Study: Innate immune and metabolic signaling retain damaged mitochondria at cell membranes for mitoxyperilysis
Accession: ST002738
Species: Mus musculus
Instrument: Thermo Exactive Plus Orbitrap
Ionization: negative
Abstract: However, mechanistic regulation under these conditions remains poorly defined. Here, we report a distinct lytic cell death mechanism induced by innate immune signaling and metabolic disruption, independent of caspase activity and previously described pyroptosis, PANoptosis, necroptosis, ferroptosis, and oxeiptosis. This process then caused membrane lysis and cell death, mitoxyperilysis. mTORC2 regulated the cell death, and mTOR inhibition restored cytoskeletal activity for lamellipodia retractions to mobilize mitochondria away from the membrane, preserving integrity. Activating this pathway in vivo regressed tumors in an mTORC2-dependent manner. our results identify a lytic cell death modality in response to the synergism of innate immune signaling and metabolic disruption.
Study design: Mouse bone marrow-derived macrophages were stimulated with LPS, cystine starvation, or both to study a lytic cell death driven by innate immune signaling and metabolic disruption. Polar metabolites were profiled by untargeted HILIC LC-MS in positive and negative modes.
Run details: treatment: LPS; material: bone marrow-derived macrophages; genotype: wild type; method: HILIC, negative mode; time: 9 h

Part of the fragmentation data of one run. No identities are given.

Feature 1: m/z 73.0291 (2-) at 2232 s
TOP (over 60%)	73.029
LOW (up to 5%)	71.260 / 76.557 / 78.515 / 60.171 / 53.730 / 65.812 / 62.129 / 63.331

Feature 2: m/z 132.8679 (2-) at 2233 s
TOP (over 60%)	115.004
HIGH (25 to 60%)	71.013 / 132.868
MID (5 to 25%)	72.993 / 89.024
LOW (up to 5%)	59.013

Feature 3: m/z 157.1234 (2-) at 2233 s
TOP (over 60%)	157.124
MID (5 to 25%)	139.076 / 97.066 / 75.008 / 59.013
LOW (up to 5%)	113.097 / 113.061 / 114.989 / 169.647 / 84.143 / 177.797 / 108.520 / 62.755 / 173.424 / 60.478 / 54.059

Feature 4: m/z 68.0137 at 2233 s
TOP (over 60%)	68.014 / 50.003

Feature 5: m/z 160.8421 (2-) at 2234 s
TOP (over 60%)	160.842
LOW (up to 5%)	73.029 / 145.890 / 107.174 / 97.169 / 141.980 / 123.177 / 57.588 / 62.574 / 89.265 / 87.444

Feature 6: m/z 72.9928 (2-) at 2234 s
TOP (over 60%)	72.993
LOW (up to 5%)	89.143 / 51.552 / 58.183 / 68.114 / 51.935 / 53.416

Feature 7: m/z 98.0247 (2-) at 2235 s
TOP (over 60%)	98.025
LOW (up to 5%)	91.633 / 79.258 / 70.030 / 65.531 / 77.066 / 110.628 / 71.013 / 83.336 / 102.695 / 72.322 / 56.203 / 91.303 / 56.079 / 71.163 / 82.895 / 88.512 / 56.065 / 105.201 / 52.855 / 53.403 / 50.497 / 50.424 / 57.985

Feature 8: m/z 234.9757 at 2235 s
TOP (over 60%)	59.013
MID (5 to 25%)	175.963 / 131.973

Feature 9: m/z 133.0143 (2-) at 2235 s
TOP (over 60%)	115.004
HIGH (25 to 60%)	133.014 / 71.013
MID (5 to 25%)	72.993 / 89.024

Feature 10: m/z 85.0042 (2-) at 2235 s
TOP (over 60%)	85.004
MID (5 to 25%)	57.993
LOW (up to 5%)	66.696 / 80.114 / 68.947 / 69.967 / 81.315 / 81.933 / 55.922

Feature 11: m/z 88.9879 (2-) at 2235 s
TOP (over 60%)	59.013
HIGH (25 to 60%)	60.993 / 88.988
LOW (up to 5%)	61.348 / 68.970 / 68.709 / 91.634

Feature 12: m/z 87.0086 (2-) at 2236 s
TOP (over 60%)	87.009
MID (5 to 25%)	101.600 / 95.766 / 94.897 / 54.969 / 65.928
